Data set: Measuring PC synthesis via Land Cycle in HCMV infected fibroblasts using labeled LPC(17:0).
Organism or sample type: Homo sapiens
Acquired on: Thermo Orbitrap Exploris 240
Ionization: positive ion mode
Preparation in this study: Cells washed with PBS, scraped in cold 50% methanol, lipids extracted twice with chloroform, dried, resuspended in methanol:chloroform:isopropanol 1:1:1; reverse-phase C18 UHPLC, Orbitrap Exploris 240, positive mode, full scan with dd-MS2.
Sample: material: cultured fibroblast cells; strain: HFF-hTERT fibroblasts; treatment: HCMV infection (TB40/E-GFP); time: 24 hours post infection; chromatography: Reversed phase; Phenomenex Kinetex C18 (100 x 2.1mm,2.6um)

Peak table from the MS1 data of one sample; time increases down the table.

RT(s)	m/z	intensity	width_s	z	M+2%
146	208.2061	2.2e5	7	-	-
146	1234.2039	7.4e5	28	-	-
146	766.9738	2.9e5	4	-	-
146	304.2999	2.7e5	18	-	-
146	1345.1006	2.0e5	11	-	-
149	859.0318	1.9e5	8	-	-
150	791.0441	2.4e5	27	-	-
150	710.0189	1.8e5	5	-	-
150	555.1260	1.7e5	6	-	-
150	536.1654	1.3e5	3	-	-
150	1029.2331	1.7e5	8	-	-
150	274.0943	1.7e5	16	-	-
151	612.1827	2.4e5	10	-	-
151	772.9907	1.9e5	10	-	-
151	865.0486	1.8e5	24	-	-
151	668.1067	3.3e5	31	-	-
151	311.1296	1.4e5	11	-	-
152	729.0736	6.0e5	33	-	-
152	1192.2198	3.2e5	28	-	-
152	793.0493	2.3e5	6	-	-
152	428.1423	1.4e5	6	-	-
152	663.0925	1.3e5	5	-	-
153	781.0146	1.9e5	15	-	-
153	245.0508	1.7e5	7	-	-
153	472.1685	1.4e5	11	-	-
153	683.2160	2.2e5	14	-	-
153	1215.3164	2.0e5	11	-	-
153	293.1747	1.9e5	7	-	-
153	208.2060	1.3e5	6	-	-
154	273.0910	6.9e5	37	-	-
154	665.2424	3.6e5	31	-	-
154	797.0611	3.0e5	19	-	-
154	533.1440	2.8e5	6	-	-
154	721.0425	1.9e5	9	-	-
154	855.0203	1.6e5	17	-	-
154	783.0178	1.4e5	12	-	-
155	653.0553	1.4e5	4	-	-
155	625.2371	1.4e5	18	-	-
156	277.1796	1.8e5	9	-	-
156	875.2580	2.3e5	20	-	-
156	717.0308	1.4e5	4	-	-
157	733.5501	2.2e5	13	-	-
157	814.2056	1.6e5	10	-	-
157	760.1893	1.4e5	8	-	-
158	914.3224	5.2e5	11	-	-
158	793.0486	1.5e5	13	-	-
158	555.1262	1.1e5	13	-	-
158	1238.2147	2.0e5	13	-	-
158	813.2018	1.8e5	18	-	-
158	706.0570	8.8e4	4	-	-
159	667.1034	8.7e5	42	-	-
159	637.2108	3.7e5	10	-	-
159	485.3948	2.7e5	8	-	-
159	650.2226	2.4e5	23	-	-
159	445.1684	1.5e5	9	-	-
159	663.0925	1.5e5	14	-	-
159	530.2380	1.5e5	11	-	-
159	209.1173	1.1e5	12	-	-
160	1260.2208	1.9e5	19	-	-
160	489.1547	1.6e5	5	-	-
160	789.0338	1.5e5	9	-	-
160	1193.2199	1.3e5	4	-	-
161	837.1908	2.9e5	26	-	-
161	859.0318	2.1e5	9	-	-
161	436.2693	1.8e5	28	-	-
161	1188.2975	1.8e5	16	-	-
161	390.1700	1.7e5	9	-	-
161	307.2480	1.3e5	6	-	-
161	732.5468	3.8e5	23	-	-
161	849.0030	1.4e5	9	-	-
162	781.0149	1.2e5	11	-	-
162	327.0780	1.2e5	9	-	-
163	721.0433	1.6e5	14	-	-
163	735.0909	1.4e5	13	-	-
163	669.1092	1.1e5	8	-	-
163	381.1672	8.8e4	10	-	-
163	484.2544	1.3e5	9	-	-
163	1345.1030	1.1e5	4	-	-
164	636.2076	7.4e5	26	-	-
164	219.1745	8.9e4	8	-	-
165	766.9754	1.3e5	7	-	-
165	684.0938	4.0e5	31	-	-
166	489.1546	1.2e5	12	-	-
166	361.0802	9.8e4	10	-	-
166	788.0343	9.5e4	3	-	-
166	208.2061	8.8e4	8	-	-
166	725.0629	8.5e4	14	-	-
167	1380.3410	1.6e5	7	-	-
167	711.0134	1.2e5	7	-	-
167	715.0328	1.2e5	11	-	-
167	1071.2524	9.6e4	9	-	-
167	581.1452	7.7e4	8	-	-
167	838.1940	7.2e4	11	-	-
167	251.2005	6.7e4	5	-	-
168	468.3682	1.9e5	19	-	-
168	508.3604	9.4e4	14	-	-
168	717.0308	9.4e4	4	-	-
170	327.1414	8.5e4	12	-	-
170	484.2883	7.2e4	15	-	-
170	857.0194	6.8e4	4	-	-
171	704.0604	7.7e4	7	-	-
172	1066.2977	2.2e5	29	-	-
172	389.1117	7.0e4	9	-	-
172	860.0348	6.9e4	6	-	-
173	616.1769	8.4e4	11	-	-
173	221.1172	8.3e4	18	-	-
173	1381.3440	8.1e4	12	-	-
173	296.2583	7.4e4	6	-	-
173	844.9910	6.8e4	13	-	-
173	200.2009	4.6e5	37	-	-
173	237.1849	2.5e5	17	-	-
173	870.2967	2.4e5	9	1	-
173	201.2043	1.2e5	21	-	-
173	372.1014	8.3e4	13	-	-
173	486.3792	6.8e4	8	-	-
173	817.2214	6.8e4	4	2	-
173	677.2425	6.6e4	4	-	-
174	332.3312	4.2e5	28	1	-
174	915.3264	3.2e5	5	-	-
174	621.1728	2.6e5	6	-	-
174	790.5886	1.7e5	21	1	-
174	900.3080	1.6e5	5	-	-
174	807.1318	1.2e5	14	-	-
174	1029.2326	9.0e4	11	-	-
174	315.1955	8.5e4	9	-	-
174	828.2504	7.0e4	4	-	-
175	498.3787	1.1e5	6	-	-
175	879.2111	7.8e4	7	-	-
176	235.1692	3.6e5	50	-	-
177	788.0360	7.7e4	3	-	-
178	214.9176	8.6e4	56	-	-
180	796.5421	1.2e5	21	-	-
180	840.5682	8.0e4	10	1	-
182	367.1669	7.2e4	30	-	-
185	486.2123	2.5e5	30	-	-
185	469.1858	1.2e5	26	1	-
185	267.1719	7.2e4	27	-	-
185	251.1431	9.2e4	23	-	-
185	350.8925	6.6e4	76	-	-
186	708.4897	1.7e5	30	1	-
186	752.5160	1.6e5	27	1	-
186	1025.2809	9.6e4	21	-	-
187	345.1849	3.8e5	39	1	-
187	383.2042	3.6e5	28	-	-
187	462.3426	9.8e4	4	-	-
187	362.2256	8.7e4	28	-	-
187	414.2639	7.7e4	20	-	-
187	487.2157	7.7e4	28	-	-
187	357.1472	7.5e4	37	-	-
188	491.1676	7.7e4	27	-	-
190	664.4633	2.4e5	32	1	-
190	259.1540	1.2e5	30	-	-
190	848.6304	7.5e4	25	1	-
190	849.1172	1.2e5	21	-	-
192	619.1806	8.3e4	26	1	-
192	642.1665	8.7e4	30	1	-
193	417.3364	1.0e5	37	-	-
194	641.1631	2.0e5	32	-	-
194	301.1410	8.0e4	30	-	-
195	636.2078	7.9e5	33	1	10
195	361.2222	4.1e5	29	-	-
195	399.2508	2.9e5	23	1	-
195	620.4371	2.5e5	30	1	-
195	576.4108	2.1e5	32	-	-
195	384.2076	1.0e5	22	-	-
195	1106.3654	9.1e4	22	1	-
197	577.4142	6.9e4	29	-	-
202	532.3845	1.5e5	35	1	-
202	282.2791	1.2e5	53	-	-
202	488.3583	8.7e4	32	1	-
204	468.3085	8.2e4	38	-	-
207	288.9220	1.4e5	118	-	-
209	371.1628	7.2e4	55	-	-
211	500.2772	6.9e4	45	1	-
216	769.1754	1.7e5	25	1	18
216	853.1289	1.2e5	36	1	-
216	876.1358	1.2e5	27	-	-
216	356.2796	7.5e4	35	-	-
217	807.1324	2.6e5	40	1	17
217	859.1462	1.6e5	38	1	16
224	921.1162	1.0e5	37	-	-
227	1214.3132	3.8e5	40	1	-
228	1220.2719	7.3e4	35	1	-
239	280.2635	1.8e5	47	-	-
243	425.2146	2.0e5	24	1	-
243	284.3311	1.3e5	20	-	-
243	1216.3197	1.1e5	32	-	-
246	302.3054	1.2e5	26	-	-
248	494.3242	3.2e5	38	1	-
248	403.2328	2.9e5	23	1	-
248	618.4002	1.1e5	34	-	-
248	329.1596	1.1e5	20	-	-
248	1219.2693	1.1e5	35	-	-
248	856.2810	7.3e4	13	-	-
248	870.2969	3.7e5	41	1	15
248	504.3530	9.3e4	15	1	-
248	329.2112	7.2e4	23	-	-
250	1045.1710	1.2e5	13	-	-
250	1041.1587	1.2e5	39	1	45
250	1068.1790	1.0e5	17	1	-
251	1051.1870	1.1e5	16	-	-
251	982.2557	7.2e4	18	-	-
252	1046.1744	7.1e4	13	-	-
253	570.2566	8.3e4	25	-	-
253	1048.3226	7.3e4	8	1	-
253	1062.3391	3.0e5	15	1	-
253	522.3190	8.6e4	25	1	-
253	372.3473	7.1e4	23	-	-
254	502.2929	8.9e5	25	-	-
254	544.3398	3.7e5	21	-	-
254	548.2749	2.1e5	25	-	-
254	385.2739	1.8e5	23	-	-
254	402.3580	1.4e5	24	1	-
254	482.3241	1.1e5	23	1	-
254	568.3398	1.1e5	14	-	-
254	1255.3850	9.1e4	11	-	-
254	732.5473	7.2e4	15	-	-
254	274.2740	6.6e4	48	-	-
255	361.2739	2.3e5	26	-	-
255	986.2091	1.8e5	16	-	-
255	527.2963	1.7e5	26	1	-
255	1174.2988	1.0e5	16	-	-
255	1000.1781	9.4e4	16	-	-
255	1411.3108	7.6e4	14	1	-
255	1408.3620	1.5e5	15	-	-
256	1237.2135	7.1e4	14	-	-
257	526.2929	6.1e5	24	-	-
257	503.2963	2.4e5	25	-	-
257	546.2568	1.5e5	25	1	-
257	1178.2508	1.3e5	14	1	-
257	412.3422	1.0e5	20	-	-
257	362.2772	8.5e4	14	-	-
257	1191.2162	7.7e4	12	-	-
257	1260.2205	7.1e4	13	1	-
258	833.2051	1.4e5	13	-	-
258	525.2783	1.2e5	14	-	-
258	229.2355	3.0e5	19	-	-
258	999.1740	1.8e5	16	-	-
258	688.5206	9.6e4	12	-	-
259	513.3712	3.0e5	22	1	-
259	545.3434	1.2e5	16	-	-
259	265.2526	8.4e4	23	-	-
260	524.2747	3.3e5	25	-	-
260	321.2401	8.9e4	13	-	-
260	299.2581	7.5e4	20	-	-
260	549.2780	7.5e4	16	-	-
260	323.2558	7.2e4	21	-	-
260	508.3398	7.0e5	23	-	-
260	1406.3558	3.4e5	15	1	-
260	311.1795	2.5e5	18	-	-
260	1254.3807	1.6e5	10	-	-
260	372.1595	1.5e5	14	-	-
260	520.3399	1.4e5	23	1	-
260	644.4943	1.2e5	12	1	-
260	596.3350	8.8e4	16	1	-
261	828.2501	3.2e5	15	1	19
261	360.3626	2.1e5	18	1	-
261	466.2929	1.2e5	16	-	-
262	390.1701	9.2e4	17	-	-
265	554.2880	2.2e5	18	1	-
265	273.0910	2.2e5	17	1	-
265	569.3087	9.5e4	14	1	-
265	296.2948	7.7e4	17	-	-
265	446.4204	7.5e4	15	-	-
265	530.2878	3.9e5	17	1	11
265	400.3423	2.6e5	18	-	-
265	572.3348	2.5e5	19	1	-
265	509.3433	1.9e5	23	-	-
265	556.4419	1.7e5	13	-	-
265	416.2949	1.6e5	9	1	-
265	512.4157	1.5e5	12	-	-
265	600.4681	1.3e5	13	1	-
265	678.2547	1.2e5	26	-	-
265	316.3210	8.4e4	17	-	-
266	808.2161	9.3e4	13	-	-
266	576.2698	8.1e4	18	-	-
266	312.1828	6.6e4	17	-	-
267	552.2697	1.5e5	17	1	-
267	574.2517	8.0e4	17	1	-
268	808.7177	8.4e4	11	2	-
269	1364.3361	3.8e5	18	1	10
269	550.2908	1.2e5	16	1	-
269	570.3556	9.3e4	11	1	-
269	580.3610	9.3e4	16	-	-
269	389.2687	9.0e4	16	1	-
269	1598.3980	8.1e4	9	1	48
269	401.3456	6.8e4	21	-	-
269	528.3088	3.2e5	18	1	-
269	387.2895	1.1e5	17	-	-
270	706.4529	2.0e5	14	1	-
270	337.1563	9.9e4	13	1	-
271	468.3895	9.0e4	13	1	-
271	403.3977	6.9e4	15	-	-
271	285.2424	6.8e4	13	-	-
272	454.2929	1.5e5	14	1	-
272	594.3768	1.2e5	15	-	-
273	402.3943	2.1e5	16	-	-
274	833.2055	2.7e5	11	-	-
274	829.2536	2.3e5	11	-	-
274	1363.3331	8.6e5	18	-	-
275	690.4575	6.6e4	13	-	-
276	1367.2852	3.4e5	16	1	37
276	546.3556	2.5e5	16	-	-
276	648.4237	1.8e5	26	1	-
276	476.2750	7.3e4	14	-	-
277	828.2500	4.4e5	11	-	-
277	504.3087	3.3e5	14	-	-
277	343.2117	2.2e5	10	-	-
277	365.1935	1.4e5	9	-	-
277	336.3262	1.3e5	12	1	-
277	444.3320	1.2e5	11	1	-
277	834.2086	1.2e5	11	-	-
277	363.2893	1.2e5	16	1	-
277	269.1383	1.1e5	9	-	-
277	904.2372	1.0e5	6	2	-
277	438.3789	9.1e4	32	-	-
277	281.2475	8.4e4	38	-	-
277	424.3633	7.7e4	13	-	-
277	830.2567	7.4e4	9	-	-
277	614.4837	6.8e4	32	-	-
277	426.3578	1.8e5	15	1	-
277	556.3038	1.1e5	14	-	-
278	251.0468	2.5e5	12	1	-
278	518.3218	1.6e5	15	1	-
279	497.3433	8.0e5	16	1	-
279	1554.3714	3.0e5	14	-	-
279	524.3349	2.6e5	13	1	-
279	608.3925	2.4e5	15	-	-
279	241.0682	1.6e5	12	-	-
279	1556.3779	1.4e5	14	1	-
279	606.3769	7.8e4	13	-	-
279	339.2894	3.0e5	13	1	-
279	501.3712	2.4e5	16	1	-
279	319.2843	1.3e5	11	1	-
279	275.2580	7.3e4	11	-	-
280	505.3121	1.1e5	14	-	-
281	527.3867	4.8e5	20	1	6
281	601.3350	1.7e5	12	-	-
281	547.3589	9.7e4	15	-	-
281	609.3962	7.9e4	14	-	-
281	480.3086	6.5e5	18	1	4
281	358.3680	3.5e5	13	1	-
281	1555.3752	2.5e5	13	-	-
281	622.4083	1.9e5	25	1	-
281	1021.2954	1.7e5	8	1	-
281	620.3923	1.4e5	14	1	-
281	584.3277	1.2e5	11	-	-
281	882.7258	9.1e4	6	2	-
281	582.4841	7.7e4	12	1	-
281	394.3530	6.9e4	18	-	-
281	624.3203	6.8e4	13	-	-
282	1025.2473	1.2e5	8	-	-
282	341.3050	1.6e5	12	1	-
282	1559.3263	7.2e4	14	-	-
283	583.3243	3.5e5	12	-	-
283	243.2512	2.6e5	14	-	-
283	623.3169	2.4e5	11	-	-
283	532.3036	1.2e5	12	-	-
283	645.2990	1.0e5	11	-	-
283	574.3502	9.7e4	14	1	-
284	1020.2918	2.5e5	8	-	-
284	303.2319	2.3e5	12	-	-
284	352.3210	7.6e4	11	1	-
284	289.2525	7.2e4	13	-	-
284	414.3579	8.3e5	13	-	-
284	312.3625	5.3e5	12	-	-
284	570.4574	8.1e4	41	-	-
284	1026.2506	7.8e4	8	-	-
286	355.0699	1.9e5	25	-	-
286	314.3418	7.0e4	11	-	-
286	552.3060	6.8e4	12	-	-
286	415.3613	2.3e5	13	1	-
286	596.4998	2.0e5	9	1	-
286	530.3240	1.5e5	13	-	-
286	313.3658	1.3e5	11	-	-
286	674.4392	6.8e4	12	-	-
287	550.3504	3.6e5	12	1	-
287	508.3035	2.3e5	10	-	-
287	526.4313	1.0e5	36	-	-
287	482.4051	8.3e4	43	-	-
287	635.4112	7.4e4	18	-	-
289	367.2843	1.1e5	12	1	-
289	636.4791	8.3e4	6	2	-
289	978.7466	7.5e4	15	-	-
289	430.3891	4.0e5	10	1	-
289	636.4240	2.3e5	13	1	-
289	312.2898	1.8e5	11	-	-
289	1212.3338	1.4e5	13	1	-
289	552.2672	6.9e4	10	-	-
290	634.4078	2.1e5	15	-	-
290	269.2475	9.8e4	11	-	-
290	372.2898	9.0e4	11	-	-
290	333.2999	8.9e4	23	-	-
290	350.3266	8.5e4	11	-	-
291	526.3147	1.7e5	18	-	-
291	325.1588	9.2e4	11	-	-
291	327.2894	1.8e5	10	1	-
292	400.3787	1.8e5	10	1	-
292	666.4340	1.3e5	12	-	-
292	279.2318	8.4e4	18	-	-
